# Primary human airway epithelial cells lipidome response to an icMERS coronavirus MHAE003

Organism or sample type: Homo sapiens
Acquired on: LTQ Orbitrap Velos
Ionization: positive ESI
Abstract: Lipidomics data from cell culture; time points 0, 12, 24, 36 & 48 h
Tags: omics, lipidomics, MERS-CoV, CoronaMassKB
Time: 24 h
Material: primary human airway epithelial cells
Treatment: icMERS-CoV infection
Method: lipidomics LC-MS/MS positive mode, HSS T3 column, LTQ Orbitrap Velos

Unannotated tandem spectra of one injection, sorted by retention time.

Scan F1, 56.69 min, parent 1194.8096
over 33%: 675.4790 729.4297 731.5916 785.2657 841.2626
8 to 33%: 563.3563 619.4561 728.7043 787.6353 843.7513 896.7902 897.6339 899.7827 953.0745
up to 8%: 727.5596 786.2742 839.6910 953.7183

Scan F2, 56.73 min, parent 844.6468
over 33%: 184.0814
8 to 33%: 659.7654 786.8097
up to 8%: 184.9617 556.6639 657.8938 661.7163 826.7429

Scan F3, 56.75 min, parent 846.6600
over 33%: 184.0580
8 to 33%: 185.0057 661.8140 760.7017 787.7780 788.8020 828.8096
up to 8%: 186.0246 246.0673 564.3450 605.8685 659.7363 660.7015 663.6889 761.8187 775.7921 786.8602 808.7484

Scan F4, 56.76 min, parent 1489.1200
over 33%: 703.7716 786.7792 787.8113 788.8005 910.7253 911.7660 969.7609
8 to 33%: 604.0851 701.8000 718.7952 719.8864 744.7251 789.8213 884.6230 885.7584
up to 8%: 702.7393 705.6948 1280.2233

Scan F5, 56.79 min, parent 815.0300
over 33%: 184.0905 603.7239 629.6739 755.9922 796.7318
8 to 33%: 478.5048 504.4135 559.7250 673.6991 727.7909
up to 8%: 185.1909 203.1829 209.0644 607.7139 631.6870 715.6813 754.5679 756.6698

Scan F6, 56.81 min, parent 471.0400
over 33%: 201.1272
8 to 33%: 173.0553 243.2408 359.2268 452.5312
up to 8%: 135.0413 147.1776 159.1683 229.2852 385.4706 408.1033 418.3933 427.9215 443.2012 454.5175

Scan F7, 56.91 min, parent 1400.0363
over 33%: 700.6038
8 to 33%: 337.2352 364.3022 559.6263 922.9287
up to 8%: 390.2634 682.8016 948.9650

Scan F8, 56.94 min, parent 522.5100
over 33%: 264.2678 265.2711 266.2744
8 to 33%: 252.2676 253.2711 282.2784 283.2817 284.2848
up to 8%: 95.0853 184.0728 254.2745 256.2630 257.2659 504.5029 522.5161

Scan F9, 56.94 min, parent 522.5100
over 33%: 264.3056 265.3016 266.2904 503.5916 504.5928
8 to 33%: 283.2808 492.5963
up to 8%: 256.3231 257.3047 282.2994 284.3061 491.6555 502.6550 505.3908

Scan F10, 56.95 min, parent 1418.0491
over 33%: 577.6140 700.6388 718.6361
8 to 33%: 364.3657 940.8141
up to 8%: 559.6180 578.2690 717.5161 719.3230

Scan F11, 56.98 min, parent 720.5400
over 33%: 184.0726 579.5232
8 to 33%: 185.0763
up to 8%: 95.0852 109.1012 124.9993 186.0770 266.2558 577.5158 578.5193

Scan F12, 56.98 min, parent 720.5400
over 33%: 579.6150
8 to 33%: 184.0681 577.6542 578.6550
up to 8%: 580.3259

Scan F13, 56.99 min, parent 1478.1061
over 33%: 760.7601
8 to 33%: 692.7387 717.9083 718.7437 732.7231 752.8553 760.1061 761.7454 786.8345
up to 8%: 611.8002 613.7314 744.6603 775.7359 800.8490 942.8402 944.0153 970.4470 1419.4730

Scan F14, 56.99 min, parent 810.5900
over 33%: 184.0834 751.6604
8 to 33%: 627.6447 750.7126
up to 8%: 625.7341 626.6444 749.9413 752.5835

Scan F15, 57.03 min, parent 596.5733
over 33%: 340.3199
8 to 33%: 123.1164 184.0719 264.2675 283.2646
up to 8%: 139.0560 207.1233 244.0511 260.2319 267.3003 274.1862 275.8488 331.3822 336.0166 338.1670 530.9996 574.2355 578.5047

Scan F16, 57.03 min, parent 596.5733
over 33%: 340.3245 538.6484 578.8410
8 to 33%: 520.6166 540.5735 548.3696 549.7419 579.6940
up to 8%: 341.1943 496.6628 518.5124 521.2431 522.6587 534.5527 541.2539 560.6960 561.7549 564.7202

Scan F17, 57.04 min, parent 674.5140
over 33%: 364.2916
8 to 33%: 311.2914 656.6248
up to 8%: 365.1510

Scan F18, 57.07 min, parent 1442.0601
over 33%: 577.6431 718.6659 724.6035
8 to 33%: 361.2998 364.3097 601.6613 742.6891 940.8618
up to 8%: 583.6133 627.7019 700.7482 706.6982 718.0288 725.4634 768.7031

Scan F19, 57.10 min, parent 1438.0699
over 33%: 577.6405 578.6365 579.6345 718.6573 719.6810
8 to 33%: 720.6685

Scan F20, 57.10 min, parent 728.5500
over 33%: 390.3534 391.3366 392.3386
8 to 33%: 337.3127 338.3100 339.2958 389.3665 709.6716 710.6659
up to 8%: 388.3025

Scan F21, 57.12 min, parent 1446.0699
over 33%: 577.6287 578.6366 579.7389 718.7214 719.6686 726.6572 727.6752
8 to 33%: 390.3694 391.3823 720.7339 728.6614 968.0757 969.0458
up to 8%: 337.4047 585.7343 586.7610 718.0406 967.1749

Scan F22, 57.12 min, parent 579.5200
over 33%: 239.2771 240.2738 265.2808 266.2814
8 to 33%: 135.0895 137.1149 149.1580 247.2621 248.2641 267.2709 322.3513 504.5898
up to 8%: 123.1035 136.1136 151.1084 165.1897 221.2707 522.6130

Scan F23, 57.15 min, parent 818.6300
over 33%: 633.7692
8 to 33%: 184.0313 631.7476 632.6738 677.6931 800.6554
up to 8%: 563.6785 634.8359 760.7272

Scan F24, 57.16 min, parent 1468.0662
over 33%: 390.2731 577.5791 718.7336 750.6724
8 to 33%: 361.3171 601.6467 603.6669 627.6044 724.5759 768.7356 966.9882
up to 8%: 484.4453 609.6698 700.6194 718.0479 726.6603 742.6887 749.9813

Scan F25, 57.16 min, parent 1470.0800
over 33%: 603.6565 726.6595 744.6503 752.6721
8 to 33%: 390.2671 391.3512 577.6521 578.6295 579.5928 611.6192 718.6440 719.6589 750.6604 751.6971 992.9813
up to 8%: 720.7296 743.5563 968.9729

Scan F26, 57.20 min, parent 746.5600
over 33%: 605.6582
8 to 33%: 184.0864 604.6958
up to 8%: 603.7598 703.5725

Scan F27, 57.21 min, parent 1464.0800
over 33%: 577.6022 578.6426 603.6654 604.6447 605.6519 719.6841 744.6929 745.6674 746.6903
8 to 33%: 579.6501 718.6643 720.7133

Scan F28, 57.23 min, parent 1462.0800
over 33%: 577.5992 603.5882 718.6016 744.6069
up to 8%: 578.5600 604.2312

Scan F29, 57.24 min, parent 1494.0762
over 33%: 603.6652 627.6470 726.7361 734.7020 744.7085 750.6829 760.7314 768.6373
8 to 33%: 339.3195 390.4003 732.6804 733.8368 761.8942 774.7809 776.6241 786.8027 993.1084 1016.9801

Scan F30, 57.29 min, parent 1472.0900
over 33%: 603.6141 604.6246 605.6681 726.6326 727.7357 744.7670 745.6726 746.6541
8 to 33%: 337.3609 390.2833 391.2747 586.7353 728.7379 994.0902 994.9548
up to 8%: 338.3063 585.7192 1331.2773

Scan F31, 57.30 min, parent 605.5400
over 33%: 265.2580 266.2458
8 to 33%: 135.1066 247.2443 248.2468 267.2637 321.3283 322.3272 323.3774 530.5974 531.5739 549.4661
up to 8%: 149.1934 151.1206 163.1447 165.1444 249.3129 548.6928

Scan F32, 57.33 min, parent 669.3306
over 33%: 295.3471 652.2189
8 to 33%: 277.2993 340.0434 650.7168
up to 8%: 652.8566

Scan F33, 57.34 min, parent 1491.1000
over 33%: 603.6681 604.6385 605.6377 745.6693 746.6980
8 to 33%: 606.6587 744.6407 747.7184
up to 8%: 786.9015

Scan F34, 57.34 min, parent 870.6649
over 33%: 685.7191 812.7611
8 to 33%: 184.0346 615.6787 811.7350 813.4685 852.9561
up to 8%: 310.1065 551.6433 603.7463 604.4421 630.0334 684.8151 772.7699 810.6650 824.1576 846.3082 853.8860

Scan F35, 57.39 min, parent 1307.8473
over 33%: 1016.0485 1017.0265
8 to 33%: 347.3997 510.9740 573.3412 786.7302 954.0736 1023.8004 1290.1940
up to 8%: 309.2915 522.3848 704.5312 813.0369 953.0927 1014.8823 1017.7784 1019.1339 1288.9492

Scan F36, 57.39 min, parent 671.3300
over 33%: 295.3460 654.3765
8 to 33%: 296.3519 297.3536 342.1363 653.5341
up to 8%: 252.3157 266.3311 294.6849 340.1493 341.0894 652.2993

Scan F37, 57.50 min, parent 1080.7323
over 33%: 576.6660 1062.8730
8 to 33%: 900.8258 918.8066
up to 8%: 264.2621 297.2880 309.3266 558.7938 594.5371 738.7896 756.6545

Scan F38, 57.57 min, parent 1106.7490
over 33%: 309.3107 453.5021 548.2410 589.5066 618.7074 619.8568 825.8197 1047.1007 1071.0345
8 to 33%: 455.4185 494.3785 638.6758 720.8011 764.7153 945.9808 952.9995
up to 8%: 1089.0938

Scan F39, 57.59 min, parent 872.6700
over 33%: 246.1924 687.8217 787.8081 814.8307 854.8286
8 to 33%: 184.0747 269.1937 617.6325 786.6329 813.8046 855.7523
up to 8%: 262.0550 590.4637 606.9099 731.8550 812.7550 815.6892 837.8794

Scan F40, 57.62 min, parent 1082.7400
over 33%: 1064.8733
8 to 33%: 576.7188 577.7609 578.6747 902.9225 920.7098
up to 8%: 264.2508 595.6237 596.7348 740.0225 740.8245 901.6567 919.0435 919.9705 941.9104 1066.5237

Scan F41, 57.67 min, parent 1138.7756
over 33%: 300.3060 553.3966 652.8131 1121.0710
8 to 33%: 309.2811 441.4489 508.4200 528.5795 536.4440 551.3756 764.9442 900.8873 976.9708 1001.5862 1051.4153 1120.2379
up to 8%: 630.3962

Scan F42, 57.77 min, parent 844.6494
over 33%: 659.6805
8 to 33%: 589.6823 786.6776
up to 8%: 184.0936 504.4662 505.5179 506.5257 587.7810 588.6617 657.6965 658.7388 826.7957

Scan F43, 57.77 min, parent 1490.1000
over 33%: 184.0725
8 to 33%: 603.5305 604.5368 605.5360 1262.4850 1268.6490 1297.3391 1309.0842
up to 8%: 169.9062 224.0361 253.0322 478.9039 1080.7921 1158.6660 1159.2458 1191.2887 1263.2799 1300.6472

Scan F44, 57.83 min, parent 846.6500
over 33%: 184.0801 661.7402
8 to 33%: 828.7738
up to 8%: 184.9179 556.6025 564.1249 591.7545 659.8524 660.8602 663.8948 761.7769 787.7080 788.8524

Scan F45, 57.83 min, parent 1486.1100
over 33%: 627.6431 718.8094 760.7769 768.7805
8 to 33%: 577.6440 601.6475 732.8046 744.8097 762.7798 765.4385 770.8929 782.6572 1008.9628
up to 8%: 628.4066 717.5619 721.4543 742.7495 865.7533

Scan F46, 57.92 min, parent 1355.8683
over 33%: 774.9039 786.8257 787.7706 989.9626 1153.0540 1281.3414 1338.3763
8 to 33%: 648.8416 666.8796 719.0782 720.6345 745.9052 770.8215 788.8711 916.8402 990.9178 998.6636 1114.7795

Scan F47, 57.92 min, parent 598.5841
over 33%: 540.6417 580.6123
8 to 33%: 248.2370 264.2920 281.2338 426.5027 521.6097 535.7031 541.5035 542.5978 562.5908 581.6100
up to 8%: 230.1900 262.2033 293.2265 340.4012 424.4865 563.7158

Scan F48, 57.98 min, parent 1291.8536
over 33%: 838.8848 1000.9220
8 to 33%: 283.2819 336.7300 548.5494 658.9475 671.6482 677.0770 905.3962 999.9836 1088.9468 1213.5205 1235.0951 1248.9236 1273.9161
up to 8%: 557.5662

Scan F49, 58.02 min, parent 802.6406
over 33%: 184.0859 453.4020 499.4350 661.7302 744.7479 784.8115
8 to 33%: 185.1614 289.3556 471.4202 501.3414 603.6367 617.7314 741.6809 743.6877
up to 8%: 186.1175 271.3310 439.4975 759.7169

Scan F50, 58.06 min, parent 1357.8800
over 33%: 774.7783 1155.0309
8 to 33%: 309.1901 311.3110 312.3623 598.7296 667.7921 720.7804 839.2998 994.8519 1034.0302 1115.0590 1297.3757
up to 8%: 789.8093 991.8613 1085.0004 1111.9132

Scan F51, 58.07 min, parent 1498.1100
over 33%: 390.3076 603.6818 604.6418 605.7018 630.6824 744.8029 745.6763 746.7181 752.7476 753.6864 754.7373
8 to 33%: 363.2839 629.7980 722.7125 770.7309 771.8198 772.8125 995.0541

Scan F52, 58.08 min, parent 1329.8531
over 33%: 745.8032 746.7645 1038.8998
8 to 33%: 720.8110 721.8539 744.7734 761.9255 774.8679 1312.3113
up to 8%: 640.8738 681.0685 760.6567 762.8389 800.6652 965.2620 1033.0055 1039.8346 1040.6385

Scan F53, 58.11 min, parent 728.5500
over 33%: 364.3351 365.3173 587.6501
8 to 33%: 363.3604 366.2980 390.3289 391.3279 709.6764 710.6787
up to 8%: 337.3120 338.2981 339.3093 388.3354 389.3507 392.3173 586.7956

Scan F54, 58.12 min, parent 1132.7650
over 33%: 628.7314 646.8261 971.0166
8 to 33%: 509.4405 511.6993 522.3717 572.3410 601.1180 627.9320 646.1401 738.9414 762.8409 808.7338 889.1265 968.1637 971.8607 1115.1035 1116.4104

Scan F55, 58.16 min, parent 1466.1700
over 33%: 720.6552 721.7104 744.7232 745.6885 746.6835
8 to 33%: 722.6770 734.7683 735.7748 758.7727 759.7279 760.7221 928.8630
up to 8%: 903.7736 904.7886 927.8176 929.8263 1406.3713 1407.3965

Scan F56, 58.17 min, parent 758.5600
over 33%: 184.1153
8 to 33%: 603.6795 617.6407 699.6028
up to 8%: 616.7201

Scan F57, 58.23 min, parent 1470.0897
over 33%: 603.6805 726.6180 744.6793
8 to 33%: 364.3196 721.7966 722.7711 747.7936 967.0022
up to 8%: 363.3698 577.7319 723.8265 724.9137 743.7899 746.7223 748.7745 749.7991 770.8253 992.8390

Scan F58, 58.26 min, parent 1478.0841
over 33%: 726.5635 734.6530 744.8080 752.5850 975.0181
8 to 33%: 363.3738 364.3277 390.3473 718.7125 720.5952 732.7253 733.7080 745.6949 746.7262 748.7866 758.7550 760.5779 917.9344

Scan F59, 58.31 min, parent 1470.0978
over 33%: 603.7191 604.6584 605.7004 727.6851 744.6774 745.7197 746.7559
8 to 33%: 364.4316 629.7012 726.7158 728.7393 967.9327 968.9417
up to 8%: 365.4043 721.8219 750.8325 754.6122 771.6318

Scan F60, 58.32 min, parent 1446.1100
over 33%: 629.6476 770.5736
8 to 33%: 364.3354 577.7246 676.8225
up to 8%: 578.7299 579.6642 603.7716 627.8529 630.6478 719.0463 719.8000 720.6833 728.7279 744.8119 768.8081 992.1809 992.9475
